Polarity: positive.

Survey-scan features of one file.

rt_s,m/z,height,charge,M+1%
578,220.023,5.1e3,-,-
583,236.073,4.6e3,-,-
583,220.023,4.3e3,-,-
584,810.587,2.9e3,-,-
584,220.026,4.9e3,-,-
585,220.023,4.8e3,-,-
585,359.237,3.2e3,1,26
590,220.026,4.3e3,-,-
594,229.139,6.0e3,-,-
596,217.107,6.4e3,-,-
600,209.202,1.9e4,-,-
600,312.324,8.9e3,-,-
600,393.212,8.0e3,-,-
600,316.931,7.9e3,-,-
600,280.095,5.3e3,-,-
600,205.107,3.1e3,-,-
601,405.260,8.0e3,-,-
601,229.139,7.6e3,-,-
601,185.114,7.1e3,-,-
601,758.567,3.9e3,-,-
602,217.104,7.6e3,-,-
602,359.240,4.5e3,-,-
602,786.598,1.8e4,1,40
602,166.103,5.2e3,-,-
604,532.384,4.9e3,-,-
606,236.073,4.9e3,-,-
607,166.105,4.9e3,-,-
607,220.023,4.7e3,-,-
607,810.593,3.8e3,-,-
607,581.363,4.6e3,-,-
608,220.026,4.2e3,-,-
609,518.495,3.2e3,1,40
610,229.142,6.0e3,-,-
610,361.237,2.9e3,-,-
611,784.573,3.4e3,-,-
613,493.313,9.5e3,-,-
613,576.408,4.2e3,-,-
613,620.437,3.0e3,-,-
613,783.568,8.9e3,-,-
614,279.092,5.4e3,-,-
614,494.317,2.9e3,-,-
614,220.023,4.5e3,-,-
616,166.106,4.5e3,-,-
617,217.104,7.7e3,-,-
617,166.101,4.5e3,-,-
622,279.092,4.4e3,-,-
625,305.157,3.0e3,-,-
625,279.092,5.6e3,1,26
626,405.256,7.1e3,-,-
628,248.055,3.3e3,-,-
628,220.023,5.1e3,1,17
630,310.313,1.0e4,-,-
630,140.998,8.2e3,-,-
630,280.097,5.7e3,-,-
630,205.108,4.1e3,-,-
631,111.091,1.3e4,1,9
631,138.102,8.9e3,-,-
631,150.101,6.2e3,-,-
631,109.075,6.1e3,-,-
631,218.148,2.9e3,-,-
631,97.075,8.4e3,-,-
633,279.092,8.0e3,-,-
634,185.114,1.1e4,1,10
634,234.040,7.1e3,-,-
634,488.357,4.0e3,-,-
634,338.339,3.3e3,-,-
634,218.151,5.9e3,-,-
634,301.076,6.5e3,-,-
634,316.929,3.3e3,-,-
634,337.106,3.1e3,-,-
635,361.234,1.7e4,-,-
635,145.263,1.5e4,-,-
635,121.966,1.2e4,-,-
635,149.931,1.1e4,-,-
635,532.382,8.4e3,1,27
635,123.963,6.2e3,-,-
635,425.214,5.1e3,-,-
635,326.875,4.3e3,-,-
635,62.931,4.3e3,-,-
635,441.294,3.9e3,1,26
635,158.963,2.2e4,-,-
635,669.416,2.1e4,1,35
635,236.070,1.8e4,-,-
635,359.239,1.7e4,-,-
635,217.104,1.5e4,-,-
635,148.086,1.2e4,-,-
635,229.139,1.2e4,-,-
635,713.444,9.9e3,-,-
635,189.114,6.3e3,-,-
635,162.103,4.8e3,-,-
635,254.138,4.6e3,-,-
635,191.128,4.5e3,-,-
635,204.124,4.4e3,-,-
635,177.113,4.0e3,-,-
635,447.904,3.5e3,-,-
635,576.409,8.3e3,-,-
635,110.071,7.1e3,-,-
635,620.435,6.3e3,1,28
635,664.462,4.4e3,-,-
635,206.139,4.0e3,-,-
635,207.124,4.0e3,-,-
635,213.110,3.5e3,-,-
635,90.976,3.1e3,-,-
636,854.566,1.9e4,-,-
636,918.540,1.9e4,-,-
636,437.233,1.1e4,-,-
636,721.470,9.0e3,-,-
636,695.459,5.7e3,-,-
636,728.520,2.2e4,1,42
636,842.521,2.2e4,1,64
636,494.809,2.0e4,-,-
636,750.040,1.9e4,-,-
636,871.566,1.8e4,-,-
636,785.064,1.8e4,-,-
636,273.914,1.7e4,-,-
636,424.776,1.7e4,2,52
636,723.048,1.4e4,-,-
636,816.516,1.4e4,-,-
636,456.755,1.4e4,2,62
636,385.900,1.3e4,-,-
636,738.525,1.3e4,-,-
636,328.897,1.3e4,-,-
636,529.726,1.2e4,-,-
636,896.535,1.2e4,-,-
636,732.827,1.2e4,-,-
636,395.757,1.1e4,-,-
636,364.265,1.1e4,-,-
636,399.977,9.7e3,-,-
636,744.058,9.4e3,-,-
636,384.788,8.8e3,-,-
636,758.035,8.7e3,-,-
636,868.536,8.5e3,-,-
636,818.591,8.5e3,-,-
636,781.061,8.3e3,-,-
636,860.613,8.0e3,-,-
636,234.886,7.8e3,-,-
636,240.965,7.7e3,-,-
636,862.505,6.1e3,-,-
636,858.595,5.8e3,-,-
636,405.786,2.2e4,2,49
636,743.528,2.0e4,-,-
636,463.743,1.9e4,2,53
636,702.536,1.9e4,-,-
636,772.056,1.8e4,-,-
636,383.789,1.8e4,2,54
636,378.759,1.8e4,-,-
636,425.785,1.8e4,-,-
636,346.258,1.7e4,-,-
636,336.220,1.6e4,-,-
636,830.559,1.5e4,-,-
636,381.744,1.4e4,-,-
636,753.537,1.4e4,-,-
636,293.177,1.4e4,-,-
636,362.760,1.3e4,-,-
636,815.689,1.3e4,-,-
636,473.734,1.3e4,-,-
636,361.271,1.2e4,-,-
636,674.508,1.2e4,-,-
636,838.626,1.2e4,-,-
636,690.507,1.2e4,1,41
636,369.742,1.2e4,-,-
636,422.227,1.1e4,2,63
636,736.584,1.1e4,-,-
636,257.939,1.0e4,-,-
636,385.283,1.0e4,-,-
636,410.760,1.0e4,-,-
636,264.268,9.6e3,-,-
636,599.503,9.3e3,-,-
636,382.747,9.0e3,-,-
636,370.750,8.9e3,-,-
636,763.048,8.7e3,-,-
636,689.559,8.6e3,-,-
636,802.512,8.5e3,-,-
636,490.814,8.1e3,-,-
636,469.772,7.7e3,-,-
636,797.623,7.1e3,-,-
636,347.259,7.0e3,-,-
636,497.199,6.8e3,-,-
636,486.742,6.7e3,-,-
636,522.355,6.7e3,-,-
636,364.735,6.6e3,-,-
636,334.202,6.6e3,-,-
636,526.293,6.5e3,-,-
636,360.221,6.2e3,-,-
636,360.849,5.9e3,-,-
636,520.336,5.6e3,-,-
636,382.240,5.5e3,-,-
636,692.561,5.2e3,-,-
637,380.268,2.0e4,2,53
637,377.739,2.0e4,-,-
637,421.229,1.4e4,-,-
637,401.767,1.4e4,-,-
637,408.773,1.4e4,-,-
637,242.913,1.3e4,-,-
637,426.320,1.3e4,2,53
637,331.843,1.3e4,-,-
637,549.484,1.1e4,1,45
637,370.244,1.1e4,-,-
637,788.039,7.7e3,-,-
637,394.753,7.6e3,-,-
